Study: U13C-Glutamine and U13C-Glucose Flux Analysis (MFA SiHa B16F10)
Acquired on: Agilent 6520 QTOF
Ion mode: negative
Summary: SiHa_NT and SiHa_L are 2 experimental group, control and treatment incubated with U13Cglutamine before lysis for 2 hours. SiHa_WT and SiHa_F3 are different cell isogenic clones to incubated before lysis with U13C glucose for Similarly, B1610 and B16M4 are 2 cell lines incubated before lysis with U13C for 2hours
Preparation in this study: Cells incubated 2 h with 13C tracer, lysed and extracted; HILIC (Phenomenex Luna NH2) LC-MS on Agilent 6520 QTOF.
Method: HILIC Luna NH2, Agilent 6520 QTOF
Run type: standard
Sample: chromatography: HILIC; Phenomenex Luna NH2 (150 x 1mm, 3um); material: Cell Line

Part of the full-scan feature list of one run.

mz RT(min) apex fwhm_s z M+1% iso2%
304.173 19.73 1.5e3 104 - - -
477.291 19.73 1.1e3 38 - - -
425.068 19.73 1.1e3 8 - - -
295.893 19.73 1.0e3 53 - - -
316.932 19.73 9.6e2 15 - - -
415.881 19.75 2.0e3 6 - - -
214.918 19.76 2.2e3 64 - - -
413.879 19.76 1.9e3 8 - - -
463.276 19.76 1.3e3 27 - - -
225.049 19.76 9.3e2 12 - - -
437.974 19.78 1.7e3 103 - - -
273.014 19.78 1.2e3 13 - - -
240.874 19.80 1.0e3 15 - - -
424.564 19.81 2.1e3 23 2 52 -
458.834 19.81 2.1e3 30 - - -
314.891 19.83 9.3e2 14 - - -
420.234 19.85 1.0e3 30 - - -
339.161 19.85 9.3e2 12 - - -
270.946 19.86 1.6e3 60 - - -
463.279 19.88 1.3e3 5 - - -
289.061 19.88 1.3e3 17 - - -
395.556 19.88 1.1e3 10 - - -
226.948 19.90 1.6e3 18 - - -
272.959 19.90 1.5e3 37 - - -
273.010 19.90 1.4e3 15 - - -
294.993 19.90 1.1e3 23 - - -
209.071 19.90 1.1e3 8 - - -
285.100 19.91 2.3e3 15 - - -
424.558 19.91 2.2e3 11 - - -
336.030 19.91 1.9e3 26 - - -
481.536 19.91 1.6e3 18 - - -
530.535 19.91 1.4e3 10 - - -
463.528 19.91 1.2e3 23 - - -
383.057 19.91 1.1e3 7 - - -
521.530 19.93 1.8e3 22 - - -
501.533 19.93 1.6e3 23 2 59 -
461.057 19.93 1.4e3 24 - - -
540.523 19.93 1.4e3 19 2 54 -
491.546 19.93 1.4e3 21 - - -
259.025 19.93 1.1e3 29 - - -
